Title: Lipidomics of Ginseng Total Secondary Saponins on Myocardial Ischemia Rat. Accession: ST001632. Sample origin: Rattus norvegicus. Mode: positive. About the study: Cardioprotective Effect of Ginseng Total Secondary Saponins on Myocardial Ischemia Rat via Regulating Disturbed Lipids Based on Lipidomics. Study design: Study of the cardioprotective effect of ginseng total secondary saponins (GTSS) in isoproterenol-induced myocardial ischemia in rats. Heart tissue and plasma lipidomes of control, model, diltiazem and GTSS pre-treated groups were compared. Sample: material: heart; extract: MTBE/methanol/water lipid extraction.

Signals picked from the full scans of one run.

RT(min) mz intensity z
3.29 679.511 3.6e4 1
3.29 701.493 2.1e4 1
3.29 696.537 1.0e4 -
3.40 814.577 2.7e4 1
3.40 792.595 1.6e4 1
3.91 415.169 2.6e4 1
4.64 435.167 1.8e4 1
5.57 590.237 3.0e4 1
5.95 543.261 4.3e4 1
5.95 783.426 1.1e4 1
6.39 594.160 4.2e4 1
6.60 680.316 1.2e4 1
6.61 663.289 1.9e4 1
6.71 603.269 1.1e5 1
6.73 620.295 5.9e4 1
6.73 625.251 4.2e4 1
6.78 647.233 1.3e4 -
6.90 542.324 4.6e4 1
6.92 814.577 2.6e4 1
6.92 701.493 2.0e4 -
6.93 468.308 1.9e4 1
6.97 500.277 7.6e4 1
6.97 522.259 1.4e4 -
6.98 518.324 1.9e4 1
7.00 614.329 5.2e4 1
7.00 619.285 2.1e4 1
7.00 597.303 1.7e4 -
7.02 662.329 1.3e4 -
7.06 638.329 2.6e5 1
7.06 621.303 6.5e4 1
7.06 643.285 6.0e4 1
7.06 665.266 1.8e4 -
7.06 516.306 1.3e4 -
7.08 494.324 8.7e4 1
7.08 603.293 1.1e4 -
7.10 570.282 5.4e4 1
7.10 522.283 1.8e4 -
7.16 546.282 5.7e4 1
7.19 619.285 1.2e4 -
7.21 614.330 2.7e4 -
7.22 638.329 1.3e5 1
7.22 621.303 3.9e4 1
7.22 643.285 3.8e4 1
7.22 603.293 1.7e4 1
7.26 516.306 1.4e4 -
7.27 494.324 9.2e4 1
7.27 482.324 1.3e4 -
7.31 574.314 1.4e4 -
7.31 522.283 1.1e4 -
7.32 526.314 5.5e4 -
7.32 478.322 3.5e4 -
7.32 509.287 3.1e4 1
7.32 679.511 1.9e4 -
7.32 792.595 1.4e4 -
7.32 452.277 1.3e4 -
7.32 478.353 1.2e4 -
7.39 568.323 1.8e4 -
7.40 542.321 1.7e5 1
7.40 590.321 1.1e5 1
7.42 520.340 2.8e6 1
7.42 568.339 1.7e6 1
7.42 1039.672 1.4e5 1
7.45 1111.673 6.2e4 -
7.46 1063.673 2.7e5 1
7.48 544.339 5.0e6 1
7.48 1069.626 4.6e5 1
7.48 1087.673 2.3e5 1
7.48 566.321 1.2e5 -
7.52 526.293 2.2e6 1
7.52 1051.578 3.5e5 1
7.54 1027.579 4.8e5 1
7.54 478.293 3.1e5 -
7.54 502.280 6.7e4 -
7.54 1047.631 4.7e4 -
7.55 979.578 1.5e5 1
7.57 502.293 2.2e6 1
7.57 569.343 2.1e5 -
7.58 1003.578 7.2e5 1
7.58 524.275 8.0e4 -
7.60 1021.626 1.2e5 1
7.63 520.340 1.7e6 1
7.63 1045.625 2.2e5 1
7.63 542.321 3.4e4 -
7.64 1051.578 1.5e5 1
7.64 546.346 8.3e4 -
7.64 1063.673 7.4e4 -
7.64 548.274 6.1e4 -
7.64 528.300 4.2e4 -
7.70 570.355 3.2e5 1
7.72 979.578 1.2e5 1
7.73 502.293 1.7e6 1
7.73 1003.578 5.3e5 1
7.73 524.275 8.3e4 -
7.73 514.293 7.7e4 -
7.76 1029.593 9.4e4 1
7.78 974.552 7.3e4 1
7.78 950.551 5.7e4 -
7.79 968.599 1.0e5 -
7.79 496.328 6.1e4 -
7.79 944.598 4.7e4 -
